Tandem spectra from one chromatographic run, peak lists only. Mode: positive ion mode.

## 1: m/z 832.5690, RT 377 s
[216.0596, 120]
[299.2569, 487]
[300.2559, 142]
[357.2744, 114]
[365.3172, 84]
[379.2206, 81]
[383.3259, 96]
[422.2625, 214]
[440.2745, 1000]
[441.2780, 187]

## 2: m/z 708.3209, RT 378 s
[266.1870, 259]
[267.1934, 66]
[271.1686, 80]
[318.2932, 69]
[357.2786, 76]
[588.2738, 74]
[589.2782, 67]
[648.2960, 255]
[649.3038, 130]
[708.3161, 1000]

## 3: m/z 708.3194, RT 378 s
[266.1888, 541]
[267.1918, 105]
[326.2126, 97]
[468.2266, 109]
[528.2493, 108]
[588.2691, 142]
[648.2985, 627]
[649.2977, 197]
[650.3113, 111]
[708.3160, 1000]

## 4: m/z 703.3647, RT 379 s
[128.0587, 68]
[169.1015, 117]
[183.1146, 96]
[184.1197, 69]
[266.1888, 1000]
[267.1902, 95]
[284.1963, 119]
[295.1479, 64]
[326.2073, 369]
[327.2164, 136]

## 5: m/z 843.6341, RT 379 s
[181.0442, 64]
[357.2777, 198]
[383.3369, 108]
[397.3088, 821]
[398.3115, 329]
[401.3294, 129]
[415.3191, 1000]
[416.3241, 427]
[439.1895, 64]
[453.2203, 59]

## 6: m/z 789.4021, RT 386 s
[155.0836, 100]
[265.2641, 100]
[292.2051, 1000]
[293.2047, 169]
[334.2133, 107]
[352.2224, 603]
[353.2323, 201]
[412.2419, 179]
[413.2541, 106]
[472.2726, 103]

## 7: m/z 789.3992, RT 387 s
[117.0910, 136]
[195.0972, 93]
[292.2028, 1000]
[293.2071, 237]
[352.2240, 845]
[353.2253, 137]
[412.2462, 278]
[413.2485, 83]
[510.3192, 85]
[712.3571, 101]

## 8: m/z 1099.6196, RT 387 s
[270.1240, 72]
[354.2106, 74]
[511.3092, 81]
[528.3150, 127]
[528.3549, 127]
[555.2936, 72]
[569.2761, 75]
[572.2972, 1000]
[573.2935, 329]
[1099.6278, 182]

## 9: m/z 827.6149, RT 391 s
[282.2776, 1000]
[283.2795, 209]
[300.2878, 456]
[301.2905, 87]

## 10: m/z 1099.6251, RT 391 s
[300.2909, 88]
[492.3054, 88]
[568.3146, 76]
[570.2759, 63]
[571.2762, 68]
[572.2946, 1000]
[573.2942, 366]
[574.3095, 62]
[1063.6129, 58]
[1099.6289, 118]

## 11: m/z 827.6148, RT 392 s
[282.2771, 1000]
[283.2805, 238]
[300.2887, 453]
[301.2920, 76]

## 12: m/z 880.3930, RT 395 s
[239.0884, 50]
[282.2807, 85]
[318.2079, 76]
[379.2484, 79]
[564.2296, 47]
[572.2865, 72]
[760.3295, 55]
[820.3701, 125]
[821.3889, 68]
[880.3896, 1000]

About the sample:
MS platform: Orbitrap Fusion
Run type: blank
Project: UC Severity Multiomics MSV000082094
